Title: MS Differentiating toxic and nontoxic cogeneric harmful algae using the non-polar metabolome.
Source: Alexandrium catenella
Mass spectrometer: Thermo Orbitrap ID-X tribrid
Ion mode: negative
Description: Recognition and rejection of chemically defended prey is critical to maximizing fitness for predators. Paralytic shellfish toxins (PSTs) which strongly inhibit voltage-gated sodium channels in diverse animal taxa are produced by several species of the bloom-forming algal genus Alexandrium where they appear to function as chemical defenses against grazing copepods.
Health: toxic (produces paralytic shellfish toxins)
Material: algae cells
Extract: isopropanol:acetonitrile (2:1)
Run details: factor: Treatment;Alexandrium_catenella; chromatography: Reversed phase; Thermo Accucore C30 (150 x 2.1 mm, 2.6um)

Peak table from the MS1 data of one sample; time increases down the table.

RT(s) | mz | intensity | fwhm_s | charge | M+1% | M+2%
160 | 755.474 | 1.1e5 | 5 | - | - | -
160 | 585.400 | 1.1e5 | 6 | - | - | -
160 | 1002.531 | 8.9e4 | 5 | - | - | -
161 | 721.420 | 2.4e5 | 4 | 1 | 54 | -
161 | 231.932 | 2.3e5 | 5 | - | - | -
161 | 255.233 | 1.6e5 | 6 | - | - | -
161 | 902.549 | 1.4e5 | 3 | 1 | 63 | -
161 | 761.467 | 3.2e5 | 4 | 1 | 70 | -
161 | 929.511 | 2.3e5 | 6 | - | - | -
161 | 597.390 | 1.7e5 | 6 | - | - | -
161 | 1975.059 | 1.3e5 | 4 | 1 | 80 | -
162 | 465.305 | 2.9e5 | 4 | - | - | -
162 | 736.452 | 2.9e5 | 8 | - | - | -
162 | 1365.976 | 2.1e5 | 20 | 1 | 46 | -
162 | 170.833 | 2.1e5 | 5 | - | - | -
162 | 621.460 | 1.9e5 | 6 | - | - | -
162 | 168.836 | 1.8e5 | 4 | - | - | -
162 | 172.830 | 1.8e5 | 3 | - | - | -
162 | 508.233 | 1.3e5 | 3 | - | - | -
162 | 855.491 | 1.2e5 | 3 | - | - | -
162 | 897.606 | 1.1e5 | 2 | - | - | -
162 | 626.446 | 1.1e5 | 3 | - | - | -
162 | 838.605 | 4.3e5 | 3 | 1 | 48 | -
162 | 1017.472 | 3.1e5 | 3 | 1 | 60 | 27
162 | 653.427 | 2.2e5 | 3 | 1 | 34 | -
162 | 1212.916 | 2.1e5 | 4 | - | - | -
162 | 373.010 | 1.3e5 | 8 | - | - | -
162 | 853.580 | 9.0e4 | 4 | - | - | -
163 | 792.527 | 2.0e5 | 3 | 1 | 49 | -
163 | 774.574 | 1.7e5 | 2 | 1 | 61 | -
163 | 281.249 | 1.6e5 | 4 | - | - | -
163 | 643.396 | 1.6e5 | 3 | - | - | -
163 | 341.004 | 1.3e5 | 11 | - | - | -
163 | 1765.951 | 1.2e5 | 4 | - | - | -
163 | 627.401 | 8.8e4 | 3 | - | - | -
163 | 735.449 | 4.5e5 | 8 | - | - | -
163 | 431.299 | 3.2e5 | 3 | - | - | -
163 | 1303.670 | 2.9e5 | 3 | 1 | 79 | 50
163 | 836.532 | 2.8e5 | 3 | - | - | -
163 | 481.354 | 2.7e5 | 3 | - | - | -
163 | 922.570 | 2.6e5 | 3 | 1 | 67 | -
163 | 837.549 | 2.2e5 | 3 | - | - | -
163 | 827.424 | 2.0e5 | 3 | - | - | -
163 | 669.458 | 1.8e5 | 5 | 1 | 48 | -
163 | 676.464 | 1.8e5 | 3 | - | - | -
163 | 998.540 | 1.6e5 | 6 | 1 | 70 | -
163 | 774.516 | 1.6e5 | 3 | - | - | -
163 | 769.466 | 1.4e5 | 4 | - | - | -
163 | 920.611 | 1.3e5 | 3 | - | - | -
163 | 1262.913 | 1.3e5 | 4 | - | - | -
163 | 736.404 | 1.1e5 | 3 | - | - | -
163 | 485.349 | 1.1e5 | 3 | - | - | -
163 | 332.998 | 8.7e4 | 5 | - | - | -
164 | 522.381 | 5.0e5 | 3 | 1 | 40 | -
164 | 159.975 | 4.9e5 | 3 | - | - | -
164 | 780.521 | 4.4e5 | 2 | - | - | -
164 | 457.298 | 4.1e5 | 2 | 1 | 27 | -
164 | 649.408 | 3.7e5 | 3 | - | - | -
164 | 858.574 | 3.5e5 | 3 | 1 | 54 | -
164 | 836.509 | 3.4e5 | 2 | - | - | -
164 | 623.393 | 2.9e5 | 3 | 1 | 46 | -
164 | 809.449 | 2.7e5 | 5 | 1 | 58 | -
164 | 1295.822 | 2.2e5 | 2 | - | - | -
164 | 1165.617 | 2.0e5 | 3 | - | - | -
164 | 719.453 | 1.9e5 | 4 | - | - | -
164 | 156.981 | 1.8e5 | 3 | - | - | -
164 | 382.174 | 1.6e5 | 3 | - | - | -
164 | 843.489 | 1.4e5 | 6 | - | - | -
164 | 732.434 | 1.3e5 | 2 | - | - | -
164 | 932.590 | 1.3e5 | 3 | - | - | -
164 | 734.413 | 1.2e5 | 2 | - | - | -
164 | 226.995 | 9.5e4 | 6 | - | - | -
164 | 509.369 | 8.6e4 | 2 | - | - | -
164 | 861.504 | 3.4e5 | 3 | 1 | 57 | -
164 | 668.511 | 2.6e5 | 3 | 1 | 30 | -
164 | 293.176 | 2.3e5 | 3 | - | - | -
164 | 1023.224 | 2.1e5 | 2 | - | - | -
164 | 776.424 | 2.0e5 | 3 | - | - | -
164 | 443.368 | 1.9e5 | 4 | - | - | -
164 | 635.416 | 1.2e5 | 4 | - | - | -
164 | 405.016 | 1.1e5 | 3 | - | - | -
164 | 727.417 | 1.0e5 | 4 | - | - | -
165 | 637.386 | 2.6e5 | 4 | 1 | 64 | -
165 | 738.457 | 2.6e5 | 3 | - | - | -
165 | 1743.003 | 2.5e5 | 2 | - | - | -
165 | 675.432 | 1.6e5 | 5 | - | - | -
165 | 469.402 | 1.5e5 | 3 | - | - | -
165 | 695.391 | 1.4e5 | 3 | - | - | -
165 | 786.455 | 1.2e5 | 4 | - | - | -
166 | 173.435 | 4.4e5 | 4 | - | - | -
166 | 843.547 | 2.4e5 | 5 | - | - | -
167 | 818.083 | 4.1e5 | 4 | - | - | -
167 | 804.925 | 4.1e5 | 4 | - | - | -
167 | 785.452 | 2.3e5 | 5 | - | - | -
167 | 765.444 | 2.2e5 | 2 | - | - | -
167 | 805.916 | 2.1e5 | 4 | - | - | -
167 | 1723.011 | 2.0e5 | 4 | - | - | -
167 | 698.410 | 1.9e5 | 4 | - | - | -
167 | 202.993 | 1.7e5 | 4 | - | - | -
167 | 798.911 | 1.6e5 | 4 | - | - | -
